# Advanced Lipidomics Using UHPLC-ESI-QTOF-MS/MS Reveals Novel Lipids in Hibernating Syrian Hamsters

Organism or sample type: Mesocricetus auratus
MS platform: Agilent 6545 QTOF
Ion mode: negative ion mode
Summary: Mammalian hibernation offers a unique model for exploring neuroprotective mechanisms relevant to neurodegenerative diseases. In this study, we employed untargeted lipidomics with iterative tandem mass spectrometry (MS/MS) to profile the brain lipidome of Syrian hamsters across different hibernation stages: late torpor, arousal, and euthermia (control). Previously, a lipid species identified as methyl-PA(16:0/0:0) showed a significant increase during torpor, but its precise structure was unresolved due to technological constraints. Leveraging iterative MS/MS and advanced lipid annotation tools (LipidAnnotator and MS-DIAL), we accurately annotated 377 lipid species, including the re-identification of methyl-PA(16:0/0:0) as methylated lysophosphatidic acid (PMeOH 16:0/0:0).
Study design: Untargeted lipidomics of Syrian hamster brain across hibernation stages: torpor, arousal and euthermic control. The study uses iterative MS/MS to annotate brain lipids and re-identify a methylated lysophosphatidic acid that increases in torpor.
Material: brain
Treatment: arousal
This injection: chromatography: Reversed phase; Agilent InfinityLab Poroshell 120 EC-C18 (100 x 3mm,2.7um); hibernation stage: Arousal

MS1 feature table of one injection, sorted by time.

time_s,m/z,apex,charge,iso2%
670,156.942,1.1e3,-,-
670,854.578,8.3e2,1,-
671,852.617,2.9e3,1,-
671,994.640,2.9e3,1,25
671,816.617,2.0e3,1,-
671,934.620,1.9e3,-,-
671,837.625,1.8e3,-,-
671,1098.624,9.3e2,1,-
671,327.183,7.2e2,-,-
671,1140.613,7.1e2,-,-
671,874.556,3.0e3,1,-
671,768.553,2.0e3,1,-
671,187.097,1.3e3,-,-
671,472.278,8.8e2,-,-
671,957.564,8.2e2,-,-
671,851.549,7.0e2,-,-
671,237.080,6.7e2,-,-
672,855.632,2.0e3,-,-
672,519.280,1.5e3,-,-
672,102.932,1.2e3,-,-
672,852.540,1.2e3,1,-
672,930.596,3.9e3,1,25
672,870.645,1.9e3,1,-
672,935.623,9.9e2,-,-
672,583.371,9.5e2,1,-
672,185.081,9.4e2,-,-
672,456.280,6.8e2,-,-
673,836.622,4.5e3,-,-
673,902.565,2.3e3,1,25
673,956.560,1.5e3,-,-
673,703.566,1.0e3,-,-
673,306.218,8.8e2,-,-
673,421.202,7.0e2,-,-
673,898.676,2.1e3,1,-
673,810.593,1.2e3,-,-
673,850.545,1.2e3,-,-
673,457.275,9.9e2,-,-
673,522.277,9.5e2,-,-
673,483.302,8.2e2,-,-
673,691.553,6.9e2,-,-
